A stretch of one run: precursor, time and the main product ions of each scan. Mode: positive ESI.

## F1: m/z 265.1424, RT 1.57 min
72.081(95)
81.070(49)
93.070(52)
95.049(57)
95.085(59)
99.044(54)
109.064(51)
113.060(46)
119.085(62)
121.065(44)
130.050(69)
135.080(100)
145.101(48)
159.081(55)
159.117(43)
161.096(61)
165.091(57)
175.075(85)
175.111(45)
177.054(64)
187.111(79)
193.086(46)
201.127(50)
203.107(64)
205.122(50)
223.094(44)
229.122(53)
247.133(93)

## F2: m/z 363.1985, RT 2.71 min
346.210(1)
363.199(100)

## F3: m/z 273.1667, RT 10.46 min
57.070(2)
58.065(2)
67.029(1)
69.070(1)
70.065(1)
81.070(1)
83.060(1)
83.085(1)
87.044(2)
109.102(1)
110.071(1)
111.044(1)
112.087(2)
122.071(1)
124.087(1)
137.082(1)
148.086(2)
150.102(1)
151.097(2)
157.173(1)
188.092(1)
189.113(1)
204.124(1)
230.140(2)
231.135(2)
245.951(1)
273.166(100)

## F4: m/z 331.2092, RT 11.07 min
57.070(1)
91.054(1)
95.085(1)
124.087(1)
149.059(1)
291.118(1)
291.198(1)
331.209(100)

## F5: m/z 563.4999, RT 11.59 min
71.085(1)
85.101(1)
90.976(3)
158.963(1)
282.277(1)
317.368(1)
330.844(1)
351.679(1)
355.773(1)
563.500(100)

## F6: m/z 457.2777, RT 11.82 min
59.061(5)
60.081(4)
89.060(1)
135.861(1)
457.277(100)

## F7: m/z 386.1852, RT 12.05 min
90.977(5)
358.191(100)
359.194(15)
386.184(9)

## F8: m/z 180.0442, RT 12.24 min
56.965(100)
70.942(4)
72.937(7)
97.991(54)
98.961(6)
111.968(21)
113.964(39)
116.002(28)
116.972(86)
129.979(10)
131.974(19)
134.012(3)
139.018(10)
139.964(7)
139.988(64)
148.962(4)
152.995(5)
154.990(9)
157.974(7)

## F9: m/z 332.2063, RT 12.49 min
105.033(7)
113.060(4)
149.060(100)
150.063(7)
219.874(5)
228.873(10)
229.892(4)
236.879(5)
244.889(4)
245.890(4)
246.884(19)
253.880(23)
254.888(7)
264.872(19)
266.874(8)
267.874(13)
268.868(30)
269.874(4)
276.896(5)
281.876(10)
282.883(14)
284.885(8)
285.884(11)
286.880(32)
291.889(5)
308.899(13)
309.868(15)
309.898(4)

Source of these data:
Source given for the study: built environment
Mass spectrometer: Q Exactive
Preparation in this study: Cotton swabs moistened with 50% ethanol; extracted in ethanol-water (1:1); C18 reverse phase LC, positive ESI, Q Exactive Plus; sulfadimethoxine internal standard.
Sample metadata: surface location: couch_Rarmrest; setting: office building; method: C18 positive ESI Q Exactive Plus; material: cloth surface swab; extract: 50% ethanol
Project: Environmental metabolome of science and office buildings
